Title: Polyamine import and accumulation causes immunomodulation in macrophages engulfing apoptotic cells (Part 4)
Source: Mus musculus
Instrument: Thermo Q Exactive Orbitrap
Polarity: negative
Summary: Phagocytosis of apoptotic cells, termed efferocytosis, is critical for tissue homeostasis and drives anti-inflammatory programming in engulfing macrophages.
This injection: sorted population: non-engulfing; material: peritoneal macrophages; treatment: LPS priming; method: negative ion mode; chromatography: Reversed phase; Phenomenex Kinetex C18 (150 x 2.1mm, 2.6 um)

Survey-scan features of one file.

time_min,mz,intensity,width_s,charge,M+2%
2.52,208.062,1.2e4,7,-,-
2.52,366.267,1.7e4,27,-,-
2.52,224.068,1.5e4,2,-,-
2.52,174.049,1.3e4,3,-,-
2.52,534.408,1.3e4,2,-,-
2.52,267.111,1.1e4,8,-,-
2.53,253.095,1.2e4,5,-,-
2.54,133.059,5.7e4,92,-,-
2.54,114.008,3.0e4,5,-,-
2.54,228.088,2.9e4,89,-,-
2.54,246.099,1.7e4,12,-,-
2.54,125.993,1.7e4,39,-,-
2.54,276.100,1.5e4,6,-,-
2.54,213.052,1.4e4,38,-,-
2.54,154.040,1.2e4,5,-,-
2.54,216.853,1.1e4,2,-,-
2.54,148.087,1.0e4,6,-,-
2.54,265.147,1.0e4,4,-,-
2.54,160.087,9.8e3,2,-,-
2.54,200.093,8.6e4,93,-,-
2.54,116.931,2.4e4,8,-,-
2.54,207.088,1.4e4,8,-,-
2.54,213.078,1.0e4,3,-,-
2.54,509.361,9.4e3,2,-,-
2.55,192.052,1.5e4,12,-,-
2.55,235.073,1.3e4,5,-,-
2.55,303.232,8.3e4,2,-,-
2.55,818.591,2.2e4,37,-,-
2.55,137.071,1.7e4,59,-,-
2.55,259.094,1.3e4,8,-,-
2.55,181.072,9.9e3,4,-,-
2.56,185.070,1.3e4,7,-,-
2.56,162.049,1.2e4,30,-,-
2.56,122.023,1.0e4,3,-,-
2.57,185.082,6.1e4,56,-,-
2.57,116.923,3.0e4,11,-,-
2.57,190.061,1.7e4,35,-,-
2.57,199.081,1.6e4,34,-,-
2.57,168.077,1.2e4,7,-,-
2.57,201.052,1.2e4,4,-,-
2.57,132.899,1.1e4,8,-,-
2.57,245.079,1.0e4,4,-,-
2.58,329.248,3.3e4,2,-,-
2.58,126.066,1.5e4,11,-,-
2.58,98.043,1.3e4,5,-,-
2.58,242.115,1.1e4,9,-,-
2.58,147.019,9.5e3,3,-,-
2.59,93.021,1.2e4,6,-,-
2.59,844.605,1.2e4,9,-,-
2.59,221.121,1.4e4,6,-,-
2.59,176.065,1.4e4,19,-,-
2.59,97.027,1.3e4,6,-,-
2.60,145.059,1.7e4,48,-,-
2.60,106.070,1.6e4,5,-,-
2.60,141.066,1.3e4,11,-,-
2.60,160.934,1.1e4,12,-,-
2.60,136.033,1.1e4,7,-,-
2.60,229.120,9.9e3,6,-,-
2.60,215.057,8.7e3,3,-,-
2.61,214.109,2.0e4,66,-,-
2.61,267.111,1.1e4,7,-,-
2.61,311.295,3.9e4,4,-,-
2.61,534.408,1.4e4,2,-,-
2.61,216.853,1.4e4,2,-,-
2.61,280.131,1.3e4,3,-,-
2.62,152.082,1.7e4,54,-,-
2.62,174.085,1.3e4,12,-,-
2.62,178.025,1.2e4,4,-,-
2.63,116.923,2.7e4,12,-,-
2.63,197.082,1.9e4,53,-,-
2.63,170.071,1.8e4,31,-,-
2.63,500.278,1.8e4,5,-,-
2.63,819.594,1.3e4,3,-,-
2.63,160.087,1.1e4,5,-,-
2.63,159.938,1.3e4,5,-,-
2.63,124.003,1.0e4,4,-,-
2.64,278.115,2.1e4,84,-,-
2.64,131.060,2.0e4,56,-,-
2.64,147.074,1.1e4,8,-,-
2.64,156.019,1.0e4,3,-,-
2.65,108.046,2.9e4,3,-,-
2.65,293.127,1.7e4,33,-,-
2.65,241.120,1.6e4,41,-,-
2.65,118.014,1.4e4,8,-,-
2.65,160.033,1.2e4,2,-,-
2.65,257.079,1.0e4,2,-,-
2.65,109.058,1.0e4,5,-,-
2.65,116.932,2.1e4,20,-,-
2.65,92.012,1.8e4,8,-,-
2.65,139.069,1.4e4,10,-,-
2.66,114.008,3.1e4,4,-,-
2.66,609.527,1.7e4,2,-,-
2.66,248.973,1.6e4,4,-,-
2.66,190.036,1.3e4,8,-,-
2.66,202.109,1.3e4,25,-,-
2.66,106.051,1.3e4,10,-,-
2.67,124.026,1.3e4,8,-,-
2.67,108.040,9.9e3,2,-,-
2.68,67.000,9.0e3,9,-,-
2.68,92.012,1.8e4,7,-,-
2.68,133.027,1.2e4,9,-,-
2.68,122.023,1.1e4,4,-,-
2.69,85.998,1.2e4,2,-,-
2.69,174.049,1.0e4,2,-,-
2.70,151.069,1.5e4,38,-,-
2.70,162.049,1.1e4,3,-,-
2.70,181.072,9.8e3,5,-,-
2.70,114.008,2.7e4,4,-,-
2.71,217.072,1.7e4,38,-,-
2.71,167.020,1.3e4,6,-,-
2.71,105.027,1.0e4,3,-,-
2.71,160.087,9.1e3,3,-,-
2.71,178.025,9.0e3,4,-,-
2.72,533.405,3.3e4,54,-,-
2.72,259.094,1.1e4,10,-,-
2.72,109.050,1.1e4,14,-,-
2.72,158.071,4.1e4,52,-,-
2.72,788.543,1.5e4,26,-,-
2.72,242.104,1.5e4,14,-,-
2.72,132.899,1.3e4,14,-,-
2.72,166.015,1.3e4,4,-,-
2.72,235.073,1.2e4,10,-,-
2.72,246.099,1.2e4,4,-,-
2.73,241.217,1.6e5,2,1,-
2.73,305.248,4.4e4,2,-,-
2.73,137.082,1.4e4,11,-,-
2.73,185.070,1.1e4,4,-,-
2.74,147.055,1.5e4,40,-,-
2.74,182.056,1.4e4,21,-,-
2.74,147.074,1.3e4,2,-,-
2.74,140.985,1.2e4,10,-,-
2.74,253.095,9.3e3,3,-,-
2.74,118.023,1.6e4,31,-,-
2.74,148.038,1.2e4,2,-,-
2.74,157.122,1.0e4,3,-,-
2.75,191.093,3.3e4,46,-,-
2.75,149.054,2.3e4,82,-,-
2.75,180.077,2.3e4,63,-,-
2.75,253.120,1.3e4,6,-,-
2.75,534.408,1.3e4,7,-,-
2.75,819.594,1.2e4,4,-,-
2.75,93.021,1.1e4,3,-,-
2.76,161.082,1.1e5,92,-,-
2.76,189.077,8.3e4,91,-,-
2.76,111.038,1.9e4,43,-,-
2.76,215.093,9.0e3,4,-,-
2.76,183.067,5.9e4,89,-,-
2.76,114.008,2.4e4,3,-,-
2.76,222.078,1.6e4,22,-,-
2.76,160.025,1.4e4,12,-,-
2.76,129.019,1.2e4,10,-,-
2.76,158.059,1.1e4,4,-,-
2.77,155.045,1.4e4,9,-,-
2.78,805.576,1.1e4,3,-,-
2.79,148.070,2.7e4,90,-,-
2.79,141.066,1.4e4,15,-,-
2.79,160.934,1.2e4,6,-,-
2.79,162.085,1.2e4,10,-,-
2.79,185.065,1.2e4,4,-,-
2.79,168.077,1.0e4,7,-,-
2.79,254.079,9.8e3,4,-,-
2.80,267.233,3.5e4,4,-,-
2.80,240.089,1.3e4,5,-,-
2.80,219.088,1.9e4,42,-,-
2.80,377.299,1.4e4,6,-,-
2.80,122.023,1.3e4,4,-,-
2.80,207.088,1.0e4,2,-,-
2.81,114.008,2.7e4,3,-,-
2.81,124.058,1.7e4,49,-,-
2.81,216.853,1.2e4,10,-,-
2.81,97.027,1.1e4,3,-,-
2.81,242.115,1.0e4,6,-,-
2.82,331.264,3.8e4,2,-,-
2.83,83.026,2.6e4,5,-,-
2.83,153.041,1.5e4,36,-,-
2.83,253.095,1.3e4,7,-,-
2.83,174.049,1.1e4,2,-,-
2.83,160.070,2.8e4,90,-,-
2.83,116.932,2.1e4,11,-,-
2.83,249.089,1.3e4,15,-,-
2.83,830.590,1.1e4,2,-,-
2.83,125.009,9.5e3,4,-,-
2.84,150.049,1.7e4,47,-,-
2.84,69.016,1.5e4,44,-,-
2.84,844.605,1.4e4,14,-,-
2.84,126.066,1.3e4,15,-,-
2.84,201.097,1.2e4,9,-,-
2.84,182.056,1.2e4,3,-,-
2.85,183.041,1.3e4,9,-,-
2.85,265.095,1.1e4,2,-,-
2.85,245.079,9.2e3,3,-,-
2.86,101.023,1.3e4,16,-,-
2.86,115.075,1.2e4,14,-,-
2.86,239.077,1.0e4,5,-,-
2.87,114.008,3.2e4,4,-,-
2.87,67.000,1.5e4,6,-,-
2.87,133.022,1.5e4,14,-,-
2.87,179.020,1.2e4,5,-,-
2.87,246.099,9.5e3,6,-,-
2.88,178.025,1.1e4,3,-,-
2.89,106.046,3.3e4,8,-,-
2.89,107.060,1.1e4,3,-,-
2.89,160.033,1.1e4,8,-,-
2.89,106.070,1.6e4,15,-,-
2.89,213.052,1.6e4,6,-,-
2.89,240.088,1.0e4,3,-,-
2.90,224.068,1.5e4,15,-,-
2.90,179.093,1.4e4,14,-,-
2.90,362.285,1.2e4,9,-,-
2.90,269.115,1.1e4,3,-,-
2.90,213.077,9.7e3,5,-,-
2.90,166.015,1.5e4,6,-,-
2.90,207.088,1.2e4,2,-,-
2.91,124.039,1.4e4,12,-,-
2.92,144.043,3.3e4,11,-,-
2.92,114.008,3.2e4,3,-,-
2.92,129.019,1.5e4,7,-,-
2.92,124.003,1.3e4,2,-,-
2.92,276.100,1.3e4,9,-,-
2.92,125.017,1.2e4,19,-,-
2.92,195.067,1.7e4,32,-,-
2.92,174.049,1.2e4,3,-,-
2.93,192.088,1.3e4,4,-,-
2.94,135.066,1.1e5,93,-,-
2.94,351.220,1.0e5,3,1,-
2.94,365.264,1.0e5,48,1,36
2.94,190.072,8.8e4,88,-,-
2.94,202.072,8.5e4,89,-,-
2.94,201.088,6.7e4,89,-,-
2.94,204.088,5.2e4,55,-,-
2.94,216.088,5.0e4,89,-,-
2.94,240.100,4.3e4,83,-,-
2.94,286.215,3.6e4,2,-,-
2.94,172.069,3.1e4,46,-,-
2.94,374.281,3.0e4,2,-,-
2.94,269.212,2.9e4,2,-,-
2.94,215.104,2.8e4,90,-,-
2.94,172.051,2.8e4,31,-,-
2.94,135.042,2.4e4,56,-,-
2.94,509.361,2.4e4,11,-,-
2.94,287.223,2.2e4,2,-,-
2.94,129.044,2.2e4,65,-,-
2.94,202.109,2.2e4,19,-,-
2.94,222.078,2.0e4,6,-,-
2.94,179.020,2.0e4,9,-,-
2.94,282.110,2.0e4,52,-,-
2.94,305.126,1.8e4,71,-,-
2.94,131.024,1.8e4,9,-,-
2.94,417.340,1.6e4,3,-,-
2.94,242.104,1.6e4,3,-,-
2.94,235.073,1.5e4,2,-,-
2.94,122.046,1.4e4,10,-,-
2.94,109.050,1.4e4,13,-,-
2.94,267.099,1.3e4,2,-,-
2.94,146.022,1.3e4,2,-,-
2.94,203.056,2.9e4,89,-,-
2.94,253.120,1.3e4,4,-,-
2.95,239.068,1.5e4,42,-,-
2.95,257.079,9.4e3,5,-,-
2.95,220.083,1.5e4,34,-,-
2.95,185.070,1.2e4,3,-,-
2.96,137.022,1.6e4,11,-,-
2.96,185.065,1.4e4,8,-,-
2.97,116.923,3.0e4,2,-,-
2.97,154.040,1.6e4,26,-,-
2.97,105.027,1.4e4,11,-,-
2.97,226.109,1.3e4,9,-,-
2.97,93.021,1.2e4,6,-,-
2.97,327.254,1.5e4,1,-,-
2.97,190.061,1.4e4,8,-,-
2.97,122.030,1.2e4,3,-,-
2.98,611.543,3.1e4,3,-,-
2.99,187.098,1.3e4,9,-,-
2.99,239.068,1.9e4,8,-,-
2.99,201.052,1.2e4,6,-,-
3.00,178.072,2.7e4,84,-,-
3.00,165.004,1.6e4,5,-,-
3.00,122.046,1.2e4,8,-,-
3.00,176.009,1.1e4,3,-,-
3.01,173.009,1.6e4,16,-,-
3.02,144.043,3.7e4,2,-,-
3.02,131.024,1.4e4,5,-,-
3.02,178.025,1.2e4,7,-,-
3.02,153.991,1.2e4,3,-,-
3.02,242.115,1.1e4,2,-,-
3.02,235.073,1.0e4,2,-,-
3.02,255.099,2.6e4,86,-,-
3.02,293.127,1.6e4,18,-,-
3.02,244.083,1.3e4,5,-,-
3.02,160.038,1.2e4,3,-,-
3.03,160.025,1.8e4,31,-,-
3.03,213.052,1.8e4,5,-,-
3.03,171.041,1.5e4,4,-,-
3.03,182.056,1.3e4,5,-,-
3.03,125.009,1.1e4,3,-,-
3.03,160.033,1.1e4,8,-,-
3.03,197.046,1.1e4,5,-,-
3.04,168.999,1.5e4,26,-,-
3.04,156.019,1.4e4,6,-,-
3.04,391.305,1.9e4,25,-,-
3.04,136.033,1.5e4,10,-,-
3.04,148.033,1.4e4,20,-,-
3.04,148.025,1.4e4,2,-,-
3.04,276.100,1.3e4,8,-,-
3.05,114.008,4.8e4,17,-,-
3.05,125.017,1.5e4,8,-,-
3.05,245.079,1.2e4,4,-,-
3.05,106.028,2.2e4,5,-,-
3.05,116.932,2.2e4,5,-,-
3.05,193.036,1.6e4,11,-,-
3.05,68.994,1.5e4,27,-,-
3.05,199.081,1.3e4,6,-,-
3.05,249.089,1.3e4,9,-,-
3.07,219.088,1.3e4,6,-,-
3.07,94.924,1.3e4,5,-,-
3.08,116.923,3.4e4,10,-,-
3.08,241.120,1.3e4,8,-,-
3.09,192.088,1.1e4,5,-,-
3.10,269.248,6.7e4,3,-,-
3.10,146.022,1.4e4,9,-,-
3.10,97.027,1.4e4,8,-,-
3.11,87.044,1.5e4,13,-,-
3.11,534.408,1.3e4,6,-,-
3.11,197.046,1.1e4,3,-,-
3.11,155.045,1.7e4,18,-,-
3.11,133.022,1.4e4,6,-,-
3.11,246.099,1.3e4,3,-,-
3.11,105.027,1.2e4,3,-,-
3.12,147.042,1.4e4,8,-,-
3.12,245.079,1.0e4,3,-,-
3.13,257.115,1.7e4,64,-,-
3.13,192.040,1.1e4,3,-,-
3.13,108.040,1.1e4,3,-,-
3.13,220.083,1.3e4,3,-,-
3.13,126.066,1.2e4,6,-,-
3.13,109.058,1.1e4,6,-,-
3.14,205.965,1.4e4,8,-,-
3.14,179.093,1.3e4,2,-,-
3.14,217.072,1.3e4,11,-,-
3.14,151.069,1.2e4,5,-,-
3.14,818.589,1.1e4,4,-,-
3.14,267.111,1.8e4,4,-,-
3.14,265.147,1.6e4,31,-,-
3.14,114.029,1.0e4,5,-,-
3.15,417.322,3.0e4,3,-,-
3.15,239.068,1.8e4,8,-,-
3.15,104.011,1.6e4,24,-,-
3.16,153.029,3.0e4,64,-,-
3.16,89.994,1.8e4,18,-,-
3.16,111.038,1.6e4,14,-,-
3.16,214.084,1.5e4,12,-,-
3.16,132.032,1.4e4,4,-,-
3.16,167.056,1.4e4,11,-,-
3.16,253.120,9.4e3,5,-,-
3.17,269.248,1.2e5,2,1,-
3.17,362.285,1.8e4,14,-,-
3.17,195.067,1.5e4,11,-,-
3.17,94.924,1.4e4,4,-,-
3.17,154.040,1.2e4,8,-,-
3.18,391.315,2.4e4,19,-,-
3.18,199.081,1.4e4,17,-,-
3.18,235.073,1.2e4,8,-,-
3.19,244.083,1.2e4,9,-,-
3.19,122.030,1.3e4,11,-,-
3.19,96.027,1.3e4,3,-,-
3.20,127.000,2.7e4,27,-,-
3.21,116.932,3.0e4,12,-,-
3.21,141.016,3.0e4,28,-,-
3.21,293.127,1.8e4,6,-,-
3.21,110.998,1.6e4,51,-,-
3.21,157.122,1.3e4,2,-,-
3.21,182.949,1.1e4,3,-,-
3.21,148.038,1.1e4,3,-,-
3.21,197.046,1.1e4,6,-,-
3.21,99.006,2.0e4,37,-,-
3.21,174.886,1.4e4,5,-,-
3.21,248.973,1.4e4,4,-,-
3.21,82.003,1.2e4,6,-,-
3.21,170.010,1.2e4,3,-,-
3.21,534.408,1.1e4,2,-,-
3.21,136.033,1.0e4,3,-,-
3.22,159.041,1.7e4,5,-,-
3.22,165.004,1.4e4,9,-,-
3.24,268.095,1.8e4,67,-,-
3.24,201.052,1.3e4,2,-,-
3.24,105.027,1.2e4,10,-,-
3.24,144.065,2.7e4,33,-,-
3.24,195.066,1.1e4,3,-,-
3.24,160.038,1.0e4,3,-,-
3.25,122.023,1.9e4,7,-,-
3.25,150.049,1.3e4,6,-,-
3.25,108.040,1.2e4,6,-,-
3.26,124.039,1.7e4,30,-,-
3.26,97.027,1.4e4,3,-,-
3.26,83.021,3.5e4,8,-,-
3.26,116.924,3.3e4,5,-,-
3.27,220.083,1.3e4,6,-,-
3.27,137.058,1.1e4,3,-,-
3.28,156.065,1.7e4,41,-,-
3.28,87.044,1.7e4,11,-,-
